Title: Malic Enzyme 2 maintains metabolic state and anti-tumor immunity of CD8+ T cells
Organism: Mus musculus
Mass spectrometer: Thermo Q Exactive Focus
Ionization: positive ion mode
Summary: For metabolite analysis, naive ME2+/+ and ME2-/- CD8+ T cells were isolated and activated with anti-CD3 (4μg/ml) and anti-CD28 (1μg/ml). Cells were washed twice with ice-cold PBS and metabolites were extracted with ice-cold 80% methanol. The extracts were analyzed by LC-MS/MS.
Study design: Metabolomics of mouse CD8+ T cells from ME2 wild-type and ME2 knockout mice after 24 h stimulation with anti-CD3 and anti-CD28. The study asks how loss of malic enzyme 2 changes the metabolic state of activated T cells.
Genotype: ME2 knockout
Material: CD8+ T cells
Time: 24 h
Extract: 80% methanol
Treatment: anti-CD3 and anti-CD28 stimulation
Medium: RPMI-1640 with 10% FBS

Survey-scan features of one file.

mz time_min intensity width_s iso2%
375.040 13.36 1.6e5 27 -
382.201 13.36 1.4e5 15 -
337.143 13.36 1.2e5 72 -
324.217 13.36 1.2e5 49 -
185.056 13.38 4.4e5 6 -
493.091 13.38 2.9e5 14 -
559.037 13.38 2.6e5 16 -
177.033 13.38 1.9e5 19 -
178.993 13.38 1.7e5 26 -
217.107 13.38 1.6e5 9 -
301.285 13.38 1.3e5 54 -
728.073 13.38 1.1e5 11 -
72.081 13.40 1.4e6 13 -
170.042 13.40 4.9e5 14 -
537.055 13.40 3.3e5 12 -
637.158 13.40 2.4e5 11 -
390.011 13.40 2.3e5 19 -
368.029 13.40 2.3e5 16 -
549.561 13.40 1.3e5 9 -
409.200 13.40 1.2e5 18 -
374.037 13.42 1.7e6 22 -
146.165 13.42 1.2e6 14 -
102.055 13.42 8.5e5 31 -
346.047 13.42 6.2e5 11 -
155.129 13.42 3.9e5 31 -
332.069 13.42 3.9e5 15 -
310.095 13.42 3.7e5 16 -
719.068 13.42 3.5e5 11 -
368.020 13.42 3.0e5 29 -
115.123 13.42 3.0e5 64 -
233.059 13.42 2.7e5 18 -
247.140 13.42 2.6e5 7 -
725.085 13.42 2.3e5 10 -
369.026 13.42 2.3e5 24 -
338.163 13.42 2.0e5 118 -
546.553 13.42 1.6e5 8 -
319.045 13.42 1.4e5 14 -
311.090 13.42 1.4e5 15 -
332.077 13.42 1.3e5 13 -
682.125 13.42 1.2e5 7 -
280.092 13.42 1.2e5 13 -
386.031 13.42 1.2e5 10 -
189.123 13.42 1.2e5 8 -
158.165 13.44 2.4e6 44 -
88.076 13.44 1.3e6 15 -
86.060 13.44 1.1e6 17 -
118.086 13.44 1.1e6 21 -
331.077 13.44 1.1e6 14 -
127.098 13.44 8.0e5 35 -
179.049 13.44 5.5e5 15 -
659.140 13.44 4.4e5 11 -
681.122 13.44 4.0e5 13 -
154.047 13.44 3.8e5 22 -
703.104 13.44 3.5e5 13 -
309.089 13.44 3.2e5 13 -
529.057 13.44 3.1e5 14 -
697.086 13.44 3.1e5 11 -
347.044 13.44 2.7e5 20 -
230.034 13.44 2.6e5 17 -
675.104 13.44 2.4e5 14 -
345.084 13.44 2.0e5 14 -
188.023 13.44 2.0e5 9 -
76.022 13.44 1.5e5 14 -
615.175 13.44 1.5e5 10 -
114.055 13.44 1.4e5 13 -
354.051 13.44 1.4e5 14 -
91.058 13.44 1.3e5 6 -
736.039 13.44 1.2e5 13 -
501.058 13.47 2.4e5 15 -
479.076 13.47 2.1e5 10 -
535.562 13.47 1.7e5 6 -
714.058 13.47 1.4e5 7 -
215.139 13.47 1.3e5 6 -
113.107 13.47 1.3e5 62 -
477.097 13.47 1.2e5 9 -
217.106 13.47 1.1e5 8 -
346.038 13.49 8.2e5 15 -
133.074 13.49 5.8e5 6 -
170.033 13.49 5.5e5 8 -
215.066 13.49 5.2e5 6 -
136.048 13.49 3.5e5 6 -
114.066 13.49 2.2e5 10 -
135.048 13.49 2.1e5 13 -
176.041 13.49 2.1e5 5 -
551.039 13.49 2.0e5 18 -
341.027 13.49 2.0e5 23 -
176.029 13.49 2.0e5 10 -
545.021 13.49 2.0e5 17 -
653.122 13.49 1.8e5 14 -
291.065 13.49 1.5e5 16 -
104.992 13.51 1.3e6 44 -
154.059 13.51 8.3e5 8 -
263.146 13.51 5.1e5 6 -
213.018 13.51 3.1e5 17 -
523.040 13.51 2.7e5 17 -
214.090 13.51 1.2e5 29 -
132.102 13.53 1.9e6 8 -
178.009 13.53 1.2e6 19 -
261.108 13.53 2.9e5 10 -
355.010 13.53 2.0e5 14 -
333.028 13.53 1.9e5 14 -
327.011 13.53 1.5e5 8 -
363.009 13.53 1.4e5 26 -
233.966 13.53 1.3e5 10 -
235.000 13.53 1.3e5 21 -
226.180 13.53 1.2e5 8 -
613.160 13.53 1.2e5 17 -
88.076 13.55 1.5e6 13 -
199.991 13.55 4.0e5 23 -
226.111 13.55 2.3e5 19 -
120.066 13.57 1.9e6 13 -
107.090 13.57 3.1e5 17 -
232.013 13.57 2.6e5 22 -
133.134 13.57 1.9e5 48 -
170.021 13.57 1.5e5 18 -
129.066 13.57 1.3e5 5 -
203.139 13.59 8.6e5 6 -
74.060 13.59 6.4e5 20 -
182.032 13.59 4.3e5 62 -
138.968 13.59 3.4e5 31 -
218.034 13.59 3.3e5 41 -
162.105 13.59 2.7e5 6 -
85.076 13.59 2.2e5 105 -
202.922 13.59 1.8e5 14 -
118.061 13.59 1.7e5 6 -
237.010 13.59 1.3e5 14 -
156.027 13.59 1.2e5 14 -
147.076 13.62 2.3e6 20 -
165.051 13.62 1.4e6 63 -
164.029 13.62 3.1e5 9 -
197.090 13.62 2.1e5 5 -
217.107 13.62 1.9e5 9 -
240.015 13.62 1.4e5 8 -
355.069 13.62 1.3e5 8 -
239.983 13.62 1.2e5 9 -
102.091 13.64 1.6e6 8 -
184.094 13.64 1.1e6 8 -
171.149 13.64 1.0e6 90 -
85.028 13.64 9.2e5 8 -
142.035 13.64 8.9e5 44 23
104.042 13.64 2.6e5 6 -
297.991 13.64 1.9e5 30 -
125.021 13.64 1.8e5 5 -
239.149 13.64 1.7e5 21 -
329.316 13.64 1.7e5 63 -
253.995 13.64 1.5e5 19 -
338.968 13.64 1.4e5 11 -
275.977 13.64 1.2e5 14 -
146.165 13.66 1.4e6 14 -
118.086 13.66 1.4e6 10 -
124.024 13.66 7.3e5 57 -
143.995 13.66 4.7e5 58 -
97.991 13.66 4.5e5 111 -
112.978 13.66 3.4e5 52 -
187.945 13.66 3.2e5 48 -
96.957 13.66 2.2e5 25 -
182.093 13.66 2.1e5 7 -
217.107 13.66 1.8e5 5 -
146.092 13.68 1.6e6 7 -
158.997 13.68 5.6e5 66 -
380.149 13.68 2.7e5 8 -
176.023 13.68 2.4e5 38 -
179.994 13.68 1.2e5 21 -
100.076 13.70 1.8e5 24 -
144.102 13.73 3.2e5 7 -
166.053 13.73 2.6e5 11 -
188.035 13.73 2.5e5 11 -
264.156 13.73 1.9e5 9 -
383.400 13.73 1.3e5 11 -
191.040 13.75 1.5e6 11 -
116.986 13.75 5.2e5 65 -
154.005 13.75 2.9e5 67 -
75.055 13.75 2.7e5 14 -
167.048 13.75 2.4e5 58 -
282.279 13.75 1.5e5 12 -
280.163 13.75 1.4e5 16 -
114.066 13.75 1.4e5 22 -
501.199 13.75 1.3e5 11 -
259.943 13.75 1.1e5 11 -
239.001 13.77 1.1e6 13 -
129.066 13.77 9.3e5 7 -
194.102 13.77 8.4e5 8 -
161.024 13.77 3.1e5 8 -
297.022 13.77 2.7e5 20 -
129.139 13.77 2.4e5 44 -
196.918 13.77 2.3e5 52 -
117.066 13.77 2.2e5 8 -
251.124 13.77 2.0e5 8 -
217.107 13.77 1.9e5 5 -
269.006 13.77 1.6e5 9 -
193.971 13.77 1.4e5 11 -
359.026 13.77 1.3e5 8 -
290.988 13.77 1.3e5 9 -
141.998 13.77 1.2e5 13 -
288.088 13.77 1.2e5 8 -
90.055 13.79 2.4e6 4 -
200.023 13.79 2.3e6 68 -
72.081 13.79 1.6e6 45 -
146.165 13.79 1.6e6 9 -
281.048 13.79 1.0e6 10 -
174.007 13.79 9.2e5 8 -
120.003 13.79 4.7e5 8 -
359.125 13.79 4.5e5 21 -
280.092 13.79 4.0e5 10 -
263.038 13.79 3.4e5 8 -
282.037 13.79 3.2e5 8 -
263.074 13.79 3.2e5 10 -
250.993 13.79 2.9e5 8 -
211.000 13.79 2.8e5 8 -
430.162 13.79 2.8e5 21 -
254.975 13.79 2.7e5 18 -
158.030 13.79 2.5e5 8 -
189.018 13.79 2.4e5 7 -
247.024 13.79 2.1e5 8 -
139.018 13.79 2.1e5 42 -
148.097 13.79 1.8e5 10 -
192.018 13.79 1.7e5 8 -
207.029 13.79 1.6e5 5 -
284.134 13.79 1.6e5 22 -
175.119 13.79 1.6e5 16 -
216.084 13.79 1.5e5 8 -
360.324 13.79 1.4e5 11 -
215.034 13.79 1.4e5 8 -
155.013 13.79 1.4e5 5 -
98.021 13.79 1.4e5 5 -
163.133 13.79 1.3e5 13 -
196.039 13.79 1.2e5 8 -
195.989 13.81 3.8e5 9 -
177.007 13.81 3.6e5 49 -
72.044 13.81 3.0e5 7 -
171.088 13.81 2.8e5 7 -
112.037 13.81 2.6e5 5 -
260.055 13.81 2.3e5 8 -
384.089 13.81 1.9e5 7 -
185.021 13.81 1.9e5 46 -
203.139 13.81 1.5e5 7 -
368.042 13.81 1.4e5 13 -
206.152 13.81 1.4e5 16 -
89.060 13.81 1.3e5 14 -
242.158 13.81 1.2e5 10 -
296.066 13.81 1.2e5 13 -
365.106 13.84 1.4e6 12 -
666.133 13.84 4.6e5 6 -
177.025 13.84 4.6e5 14 -
176.092 13.84 2.5e5 8 -
340.043 13.84 2.0e5 18 -
225.016 13.84 1.7e5 10 -
261.040 13.84 1.7e5 10 -
237.945 13.84 1.7e5 37 -
346.060 13.86 2.2e5 25 -
75.100 13.86 2.0e5 74 -
241.049 13.86 2.0e5 6 -
366.109 13.86 1.6e5 8 -
251.070 13.86 1.3e5 7 -
406.132 13.86 1.2e5 10 -
171.017 13.86 1.2e5 6 -
185.032 13.88 1.8e6 12 -
315.128 13.88 6.7e5 5 -
226.050 13.88 5.5e5 12 -
333.086 13.88 4.7e5 28 -
288.065 13.88 3.7e5 16 -
100.112 13.88 3.6e5 143 -
359.091 13.88 3.5e5 6 -
175.108 13.88 3.5e5 10 -
382.057 13.88 3.1e5 5 -
376.041 13.88 2.9e5 5 -
267.027 13.88 2.2e5 13 -
201.026 13.88 2.1e5 23 -
337.110 13.88 2.1e5 5 -
345.076 13.88 1.7e5 5 -
339.059 13.88 1.6e5 6 -
203.034 13.88 1.6e5 8 -
160.133 13.88 1.5e5 5 -
360.150 13.88 1.4e5 6 -
151.048 13.90 2.3e6 10 -
152.032 13.90 2.0e6 12 -
156.102 13.90 1.2e6 6 -
354.058 13.90 8.4e5 6 -
331.093 13.90 7.3e5 5 -
178.993 13.90 6.3e5 8 -
355.012 13.90 6.2e5 5 -
328.057 13.90 6.1e5 13 -
360.076 13.90 5.8e5 5 -
353.075 13.90 5.3e5 8 -
536.071 13.90 4.3e5 6 -
319.045 13.90 3.8e5 10 -
148.073 13.90 3.5e5 8 -
192.044 13.90 2.2e5 10 -
139.123 13.90 1.7e5 61 -
148.084 13.90 1.4e5 5 -
310.047 13.90 1.3e5 6 -
333.061 13.92 2.0e6 6 -
227.034 13.92 1.9e6 6 -
332.077 13.92 1.9e6 5 -
192.024 13.92 1.7e6 6 -
170.042 13.92 1.4e6 5 -
320.029 13.92 1.2e6 6 -
374.037 13.92 1.1e6 6 -
492.107 13.92 1.1e6 6 -
101.071 13.92 8.4e5 8 -
150.065 13.92 8.2e5 6 -
355.043 13.92 7.8e5 5 -
514.089 13.92 7.2e5 6 -
214.002 13.92 6.3e5 8 -
245.045 13.92 6.0e5 10 -
232.997 13.92 4.7e5 8 -
114.091 13.92 4.7e5 166 -
345.084 13.92 4.6e5 10 -
342.011 13.92 4.1e5 5 -
498.124 13.92 3.8e5 5 -
744.721 13.92 3.0e5 2 -
290.135 13.92 2.9e5 5 -
119.086 13.92 2.6e5 12 -
186.007 13.92 2.5e5 6 -
537.055 13.92 2.3e5 5 -
317.077 13.92 2.2e5 9 -
249.016 13.92 2.0e5 6 -
542.088 13.92 2.0e5 5 -
493.091 13.94 1.5e6 5 -
615.175 13.94 1.3e6 6 -
87.055 13.94 1.2e6 10 -
309.089 13.94 1.1e6 6 -
653.121 13.94 1.1e6 5 -
659.140 13.94 1.1e6 5 -
155.043 13.94 8.7e5 14 -
230.158 13.94 7.2e5 6 -
291.065 13.94 6.8e5 6 -
76.022 13.94 6.8e5 6 -
162.022 13.94 5.5e5 6 -
515.073 13.94 5.5e5 6 -
80.050 13.94 5.1e5 62 -
290.081 13.94 5.0e5 6 -
246.029 13.94 4.9e5 6 -
199.039 13.94 4.1e5 43 -
204.018 13.94 4.1e5 10 -
230.051 13.94 3.9e5 6 -
85.028 13.94 3.9e5 6 -
149.081 13.94 3.9e5 8 -
217.019 13.94 3.4e5 8 -
131.034 13.94 3.3e5 5 -
83.060 13.94 2.7e5 35 -
118.123 13.94 2.6e5 64 -
480.060 13.94 2.6e5 6 -
344.031 13.94 2.5e5 13 -
132.054 13.94 2.5e5 6 -
307.079 13.94 2.3e5 17 -
130.047 13.94 2.1e5 5 -
381.079 13.94 2.1e5 14 -
331.071 13.94 2.0e5 4 -
268.010 13.94 1.8e5 5 -
158.097 13.94 1.7e5 21 -
172.153 13.94 1.2e5 16 -
741.060 13.96 1.4e5 4 28
233.059 13.96 1.3e6 6 -
279.159 13.96 9.6e5 192 -
311.090 13.96 7.1e5 6 -
207.998 13.96 5.7e5 7 -
167.022 13.96 5.3e5 7 -
174.185 13.96 4.3e5 101 -
478.092 13.96 4.2e5 5 -
318.061 13.96 4.1e5 9 -
810.133 13.96 4.0e5 7 -
131.118 13.96 3.8e5 13 -
613.159 13.96 3.5e5 9 -
186.016 13.96 3.1e5 5 -
205.086 13.96 3.0e5 110 -
364.048 13.96 1.7e5 5 -
259.190 13.96 1.6e5 5 -
348.071 13.96 1.5e5 6 -
390.011 13.99 1.0e6 7 -
207.014 13.99 6.9e5 8 -
194.967 13.99 5.3e5 11 -
187.030 13.99 3.9e5 9 -
182.190 13.99 3.4e5 167 -
186.036 13.99 3.1e5 7 -
223.972 13.99 3.1e5 5 -
370.026 13.99 2.5e5 5 -
151.097 13.99 2.4e5 71 -
217.107 13.99 2.4e5 45 -
297.991 13.99 1.8e5 11 -
75.100 13.99 1.6e5 13 -
138.968 13.99 1.5e5 9 -
384.003 14.01 1.9e6 6 15
106.050 14.01 1.6e6 9 -
405.985 14.01 1.4e6 6 -
171.017 14.01 1.1e6 8 -
192.999 14.01 7.8e5 8 -
479.076 14.01 3.9e5 4 -
378.008 14.01 3.1e5 5 -
387.942 14.01 2.0e5 5 -
423.956 14.01 2.0e5 5 -
422.225 14.01 1.2e5 5 -
74.024 14.03 2.0e6 5 -
421.959 14.03 9.1e5 6 -
222.988 14.03 8.0e5 7 -
178.009 14.03 7.3e5 7 -
386.958 14.03 6.6e5 7 -
231.029 14.03 4.4e5 11 -
304.045 14.03 2.9e5 5 -
327.012 14.03 2.8e5 5 -
